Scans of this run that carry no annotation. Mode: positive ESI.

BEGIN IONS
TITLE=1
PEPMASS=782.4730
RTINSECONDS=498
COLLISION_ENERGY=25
184.0743 999
782.4669 462
185.0777 207
186.0785 71
86.0974 51
528.2501 39
207.9992 38
463.2241 34
167.9807 33
125.0006 31
END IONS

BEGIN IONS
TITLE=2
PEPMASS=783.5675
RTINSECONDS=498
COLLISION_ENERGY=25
184.0743 999
185.0778 215
186.0787 149
167.9805 76
207.9993 76
86.0976 60
529.2518 49
740.4315 32
END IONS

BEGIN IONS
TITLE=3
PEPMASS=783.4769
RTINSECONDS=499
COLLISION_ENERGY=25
184.0742 999
783.4719 595
185.0778 207
186.0789 102
86.0974 50
207.9993 49
167.9801 38
125.0012 34
END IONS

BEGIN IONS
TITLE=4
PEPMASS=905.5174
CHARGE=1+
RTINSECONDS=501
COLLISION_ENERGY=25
286.9916 999
905.5174 876
487.2178 41
305.0028 38
268.9815 32
END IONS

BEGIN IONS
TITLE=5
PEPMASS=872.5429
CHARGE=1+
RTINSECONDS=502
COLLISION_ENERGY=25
804.5547 999
621.4886 824
745.4811 528
146.9825 350
599.5062 157
86.0974 134
502.3329 42
465.2411 34
END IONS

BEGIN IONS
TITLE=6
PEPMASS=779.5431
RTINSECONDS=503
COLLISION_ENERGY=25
596.4761 999
146.9825 787
779.5472 696
720.4690 600
574.4934 246
86.0975 232
595.4733 154
719.4655 64
184.0739 58
573.4896 39
720.3256 31
END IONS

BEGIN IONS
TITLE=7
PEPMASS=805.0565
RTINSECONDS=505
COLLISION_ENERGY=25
621.4880 999
146.9825 616
745.4808 501
599.5063 224
86.0974 200
184.0742 50
465.2398 46
END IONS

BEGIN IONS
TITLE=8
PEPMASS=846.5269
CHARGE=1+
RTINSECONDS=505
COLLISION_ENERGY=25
778.5379 999
595.4724 707
719.4655 518
146.9825 392
573.4890 232
184.0738 215
86.0973 160
575.5071 119
787.4729 70
549.4898 70
778.3727 47
846.5303 46
595.5799 43
502.3273 41
81.0709 40
207.9989 36
185.0775 32
367.1947 32
463.2196 30
END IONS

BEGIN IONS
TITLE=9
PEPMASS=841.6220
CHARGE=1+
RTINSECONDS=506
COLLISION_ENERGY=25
184.0741 999
782.5738 170
86.0974 37
END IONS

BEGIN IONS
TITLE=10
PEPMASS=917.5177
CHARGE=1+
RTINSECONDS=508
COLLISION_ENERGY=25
286.9915 999
917.5172 818
305.0035 47
END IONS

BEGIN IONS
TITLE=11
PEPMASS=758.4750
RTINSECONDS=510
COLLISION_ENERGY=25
184.0742 999
758.4691 885
185.0777 210
186.0786 81
504.2485 67
167.9806 57
86.0974 51
299.0627 48
439.2260 45
END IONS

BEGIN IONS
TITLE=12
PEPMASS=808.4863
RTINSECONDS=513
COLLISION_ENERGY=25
184.0742 999
808.4841 461
185.0778 173
623.5043 77
86.0974 67
207.9994 66
186.0787 56
528.2499 40
167.9805 33
463.2216 33
END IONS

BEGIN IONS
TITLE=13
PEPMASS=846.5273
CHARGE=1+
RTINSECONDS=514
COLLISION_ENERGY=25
778.5392 999
595.4723 855
719.4657 556
146.9825 292
86.0974 140
573.4920 115
184.0741 36
END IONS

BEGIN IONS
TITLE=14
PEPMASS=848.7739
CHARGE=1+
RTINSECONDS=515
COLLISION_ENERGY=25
780.5449 999
597.4784 654
721.4731 473
184.0741 309
146.9822 308
575.5051 231
596.4759 197
86.0971 157
549.4864 132
577.5159 122
595.4700 113
341.1796 105
720.4670 101
779.5287 88
719.4622 63
592.2023 53
778.5398 50
712.2968 41
83.9428 37
106.8677 36
END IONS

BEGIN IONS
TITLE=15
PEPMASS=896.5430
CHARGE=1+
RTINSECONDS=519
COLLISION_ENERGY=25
645.4879 999
828.5546 832
769.4809 616
146.9825 204
86.0963 133
623.5065 104
END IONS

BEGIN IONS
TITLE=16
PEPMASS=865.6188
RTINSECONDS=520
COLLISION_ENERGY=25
184.0743 999
806.5723 167
86.0974 44
807.5632 32
END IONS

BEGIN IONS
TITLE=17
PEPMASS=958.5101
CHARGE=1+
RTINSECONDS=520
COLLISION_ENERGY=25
890.5265 999
645.4897 970
828.5558 665
769.4779 546
550.3324 362
478.3323 357
844.5189 356
958.5070 348
623.5040 287
146.9825 236
634.2880 219
86.0975 213
785.4417 112
562.2801 81
646.4902 64
652.5451 63
634.3844 48
367.1988 47
110.9355 46
622.2480 44
576.7162 43
184.0747 43
763.2794 41
116.9758 39
132.0084 38
END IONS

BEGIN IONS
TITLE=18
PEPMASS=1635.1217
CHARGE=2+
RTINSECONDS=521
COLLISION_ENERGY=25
828.5540 999
645.4877 737
769.4806 581
829.5574 227
86.0974 150
646.4911 144
770.4844 128
146.9824 112
623.5064 67
198.0899 47
1635.1239 38
92.0588 35
820.5885 35
END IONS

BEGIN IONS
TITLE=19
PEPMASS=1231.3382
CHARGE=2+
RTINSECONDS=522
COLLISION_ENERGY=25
828.5546 999
645.4880 857
769.4813 630
829.5578 205
646.4917 147
146.9825 147
86.0974 142
770.4850 122
623.5070 82
1634.1172 34
END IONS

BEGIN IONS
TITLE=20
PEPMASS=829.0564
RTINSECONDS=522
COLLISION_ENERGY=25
645.4878 999
769.4812 447
146.9825 294
86.0974 158
623.5067 121
513.2400 31
END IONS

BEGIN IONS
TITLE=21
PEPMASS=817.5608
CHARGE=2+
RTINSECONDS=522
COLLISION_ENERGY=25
184.0743 999
550.3311 456
828.5524 403
645.4890 403
769.4812 254
478.3315 219
806.5724 156
86.0975 135
146.9824 95
623.5084 67
1084.7709 56
817.5662 40
301.5522 35
125.0007 30
END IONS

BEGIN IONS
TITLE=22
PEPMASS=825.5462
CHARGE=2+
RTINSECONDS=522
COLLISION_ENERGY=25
478.3313 999
550.3324 919
825.5468 404
623.5065 271
844.5197 254
86.0974 244
697.4269 193
551.3358 162
1100.7640 156
1172.7607 153
697.9277 140
785.4456 128
367.1964 123
479.3342 120
968.5104 101
845.5209 91
1101.7703 79
184.0746 78
624.5101 74
916.5268 72
712.2737 69
552.5085 69
661.4230 66
1173.7628 65
569.3038 61
533.3019 58
514.2966 57
491.2589 57
END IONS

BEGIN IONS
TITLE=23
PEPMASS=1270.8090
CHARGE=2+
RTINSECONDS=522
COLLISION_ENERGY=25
645.4888 999
828.5552 976
769.4814 705
550.3328 430
86.0974 317
829.5595 261
478.3316 235
646.4917 234
146.9827 209
906.4996 189
184.0743 188
623.5063 174
860.4933 173
770.4844 169
1712.0601 153
551.3339 87
198.0898 85
650.2565 81
1270.8240 79
104.1079 72
283.9985 66
905.4927 65
1713.0791 59
624.5108 57
910.5820 55
301.5495 47
907.5144 38
92.0589 37
END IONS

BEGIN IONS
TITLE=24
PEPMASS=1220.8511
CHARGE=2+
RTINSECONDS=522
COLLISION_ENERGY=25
184.0742 999
828.5534 445
645.4883 353
769.4803 272
550.3312 261
806.5722 236
1220.8392 174
86.0973 146
478.3318 146
829.5573 127
146.9825 85
646.4922 81
623.5060 71
770.4865 70
1092.7247 50
807.5771 48
1092.2225 47
198.0901 37
551.3362 32
END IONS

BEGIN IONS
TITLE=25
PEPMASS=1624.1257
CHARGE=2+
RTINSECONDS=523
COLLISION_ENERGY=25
184.0742 999
550.3313 837
828.5522 546
198.0898 499
478.3314 400
86.0974 359
1220.8330 304
645.4886 263
806.5732 261
769.4802 241
829.5549 204
1220.3318 177
551.3350 150
1221.3339 141
1624.1150 137
623.5064 134
820.5884 114
1092.7223 95
646.4922 87
807.5764 84
770.4833 77
1092.2219 69
104.1079 55
479.3349 54
1084.7844 53
146.9824 47
900.5402 46
1612.1401 42
END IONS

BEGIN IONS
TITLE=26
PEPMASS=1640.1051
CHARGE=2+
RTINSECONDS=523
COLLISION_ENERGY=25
184.0741 999
550.3314 242
198.0898 164
1236.8165 149
86.0973 140
1236.3136 136
478.3311 132
806.5726 92
807.5756 78
833.5916 76
832.5873 75
185.0774 59
1237.3062 55
104.1078 54
551.3350 53
623.5062 47
860.4924 45
1640.1138 39
820.5884 35
END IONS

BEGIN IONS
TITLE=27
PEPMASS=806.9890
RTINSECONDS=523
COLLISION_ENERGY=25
184.0741 999
86.0973 49
END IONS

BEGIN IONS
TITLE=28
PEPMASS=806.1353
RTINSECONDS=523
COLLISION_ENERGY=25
184.0746 999
587.9501 185
352.2438 181
164.1059 170
END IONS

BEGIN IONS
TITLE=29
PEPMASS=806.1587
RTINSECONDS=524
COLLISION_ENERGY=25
184.0743 999
199.2105 68
280.8732 66
128.1590 62
END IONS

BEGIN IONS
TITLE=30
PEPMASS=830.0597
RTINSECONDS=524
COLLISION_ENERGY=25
646.4910 999
770.4844 455
146.9824 321
86.0974 162
645.4886 151
624.5099 116
769.4825 42
END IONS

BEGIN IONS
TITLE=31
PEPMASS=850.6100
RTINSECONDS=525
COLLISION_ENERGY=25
184.0741 999
577.5210 579
551.5040 253
806.5754 97
576.5093 87
86.0973 65
550.4933 65
550.3303 62
578.5240 60
355.0716 39
549.4863 36
95.0863 33
83.0868 31
END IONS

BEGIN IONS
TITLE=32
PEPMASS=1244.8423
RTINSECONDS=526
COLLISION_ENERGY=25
645.4883 999
828.5551 715
769.4813 559
671.5045 465
146.9824 355
854.5711 345
86.0974 296
795.4962 261
646.4924 174
829.5588 156
623.5068 101
770.4865 101
672.5062 88
855.5732 75
796.4961 70
198.0896 38
649.5202 37
513.2400 30
END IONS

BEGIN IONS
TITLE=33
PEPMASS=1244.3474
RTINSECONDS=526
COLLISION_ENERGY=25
645.4882 999
828.5552 815
769.4819 624
671.5039 519
854.5700 384
146.9824 349
795.4950 289
86.0973 255
623.5073 99
184.0741 91
646.4918 81
829.5575 71
198.0899 48
649.5198 46
550.3282 37
770.4792 37
END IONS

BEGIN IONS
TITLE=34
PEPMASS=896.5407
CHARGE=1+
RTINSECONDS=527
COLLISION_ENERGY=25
645.4882 999
828.5544 901
769.4813 611
623.5066 266
146.9824 200
86.0973 149
550.3315 32
END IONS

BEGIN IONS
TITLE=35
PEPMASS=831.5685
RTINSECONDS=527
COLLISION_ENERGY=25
648.5009 999
772.4935 568
831.5673 525
146.9825 439
184.0742 380
647.4966 380
86.0974 262
646.4932 224
771.4866 143
626.5191 124
550.3318 105
87.1008 58
645.4898 57
148.9874 46
185.0777 44
147.9860 40
551.3366 38
625.5134 38
672.5056 32
END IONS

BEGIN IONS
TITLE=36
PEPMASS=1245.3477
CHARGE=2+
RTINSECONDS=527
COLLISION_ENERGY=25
828.5550 999
645.4880 932
769.4812 618
854.5697 527
671.5046 478
829.5571 469
646.4907 364
795.4943 355
86.0974 320
146.9825 303
770.4863 282
855.5758 239
672.5079 233
796.4991 134
623.5065 100
830.5486 74
184.0743 65
649.5188 51
301.5583 46
647.4937 44
198.0896 42
666.4847 39
513.2447 37
771.4928 37
856.5756 37
624.5012 35
828.3734 33
92.0590 31
END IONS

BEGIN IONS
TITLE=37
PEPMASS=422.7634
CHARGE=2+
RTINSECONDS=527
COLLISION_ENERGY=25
367.1960 999
478.3315 740
86.0972 100
419.2584 69
371.7687 50
794.2338 41
231.5222 39
550.3282 37
342.8253 37
99.6848 35
122.5528 34
348.0978 33
154.2578 33
127.5848 31
END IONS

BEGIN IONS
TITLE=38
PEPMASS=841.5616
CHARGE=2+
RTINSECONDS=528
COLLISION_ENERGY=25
671.5045 999
645.4885 968
854.5720 740
828.5558 701
795.4993 629
769.4815 578
146.9825 366
86.0974 289
184.0744 104
623.5065 103
649.5183 92
700.5373 84
773.5355 57
736.4455 43
550.3322 40
513.2381 38
131.0856 30
END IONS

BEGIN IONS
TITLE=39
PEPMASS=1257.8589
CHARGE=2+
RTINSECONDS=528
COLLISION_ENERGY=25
854.5709 999
671.5042 850
795.4960 638
828.5571 530
645.4886 431
769.4803 294
86.0974 265
855.5726 259
146.9824 220
672.5066 205
829.5617 140
796.5010 138
646.4940 98
666.4879 92
184.0737 91
725.5573 78
301.5487 77
770.4801 66
542.4938 65
649.5175 58
104.1084 55
726.5569 46
854.3822 44
94.9502 42
198.0906 38
623.5023 38
513.2390 34
END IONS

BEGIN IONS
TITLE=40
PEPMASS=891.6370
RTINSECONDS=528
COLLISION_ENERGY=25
184.0743 999
832.5911 141
86.0974 71
845.5209 67
833.5890 49
551.3351 38
END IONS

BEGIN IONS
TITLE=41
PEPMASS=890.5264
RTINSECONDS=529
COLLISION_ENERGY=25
184.0742 999
890.5242 320
550.3316 196
86.0973 185
844.5193 183
832.5919 171
478.3311 157
634.2880 104
623.5047 77
146.9827 65
785.4376 63
575.2102 57
562.2831 53
104.1080 49
367.1970 46
672.5065 42
542.4890 39
286.0357 33
725.5640 30
551.3346 30
647.4959 30
879.5942 30
END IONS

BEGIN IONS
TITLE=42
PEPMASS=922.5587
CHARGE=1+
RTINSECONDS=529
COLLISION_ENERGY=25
671.5043 999
854.5709 785
795.4968 595
146.9825 212
649.5231 127
86.0975 126
550.3286 35
END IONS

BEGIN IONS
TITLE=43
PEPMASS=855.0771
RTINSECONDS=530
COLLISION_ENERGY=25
671.5036 999
795.4966 449
146.9824 271
86.0974 149
649.5225 103
END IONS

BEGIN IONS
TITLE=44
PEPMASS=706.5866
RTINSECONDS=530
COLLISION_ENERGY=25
184.0742 999
185.0776 38
86.0974 36
186.0787 32
END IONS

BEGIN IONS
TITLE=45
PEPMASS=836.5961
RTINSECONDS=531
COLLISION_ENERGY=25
651.5376 999
341.3064 69
95.0865 58
81.0709 50
91.0552 47
131.0863 40
93.0709 37
109.1021 34
79.0553 33
184.0744 32
END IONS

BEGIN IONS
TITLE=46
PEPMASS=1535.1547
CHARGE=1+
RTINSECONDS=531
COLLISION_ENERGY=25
184.0742 999
832.5881 85
86.0974 49
703.5785 48
END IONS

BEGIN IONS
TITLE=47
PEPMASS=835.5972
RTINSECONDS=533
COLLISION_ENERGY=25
184.0742 999
185.0778 298
186.0786 181
86.0974 74
835.6013 67
125.0006 35
END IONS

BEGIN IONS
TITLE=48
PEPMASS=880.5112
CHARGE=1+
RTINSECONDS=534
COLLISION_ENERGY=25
793.4780 999
880.5092 233
509.2058 136
465.2372 98
697.5178 34
END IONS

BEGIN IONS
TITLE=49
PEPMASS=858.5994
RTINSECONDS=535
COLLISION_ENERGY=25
207.9990 999
184.0742 791
673.5198 470
651.5380 188
120.9669 161
771.4969 95
110.0220 46
86.0974 40
END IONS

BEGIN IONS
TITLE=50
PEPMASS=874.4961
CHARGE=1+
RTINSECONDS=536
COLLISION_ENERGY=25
367.1957 999
787.4622 300
223.9726 144
503.1887 71
477.2318 54
754.5411 42
874.5000 40
184.0739 36
575.5036 36
146.9821 32
END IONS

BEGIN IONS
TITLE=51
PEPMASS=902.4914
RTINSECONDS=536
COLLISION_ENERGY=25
902.4922 999
815.4610 942
465.2379 225
509.2054 92
531.1928 67
618.2204 60
505.2305 51
146.9823 30
END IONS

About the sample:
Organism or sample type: Mus musculus
Instrument: Thermo Q Exactive Plus Orbitrap
Study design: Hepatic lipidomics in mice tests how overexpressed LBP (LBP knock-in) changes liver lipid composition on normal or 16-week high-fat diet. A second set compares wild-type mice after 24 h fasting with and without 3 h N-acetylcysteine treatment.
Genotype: LBP overexpression knock-in (LBP KI/KI)
Treatment: normal diet
Time: 16 weeks
Method: positive mode, reversed phase C18
Material: liver
Project: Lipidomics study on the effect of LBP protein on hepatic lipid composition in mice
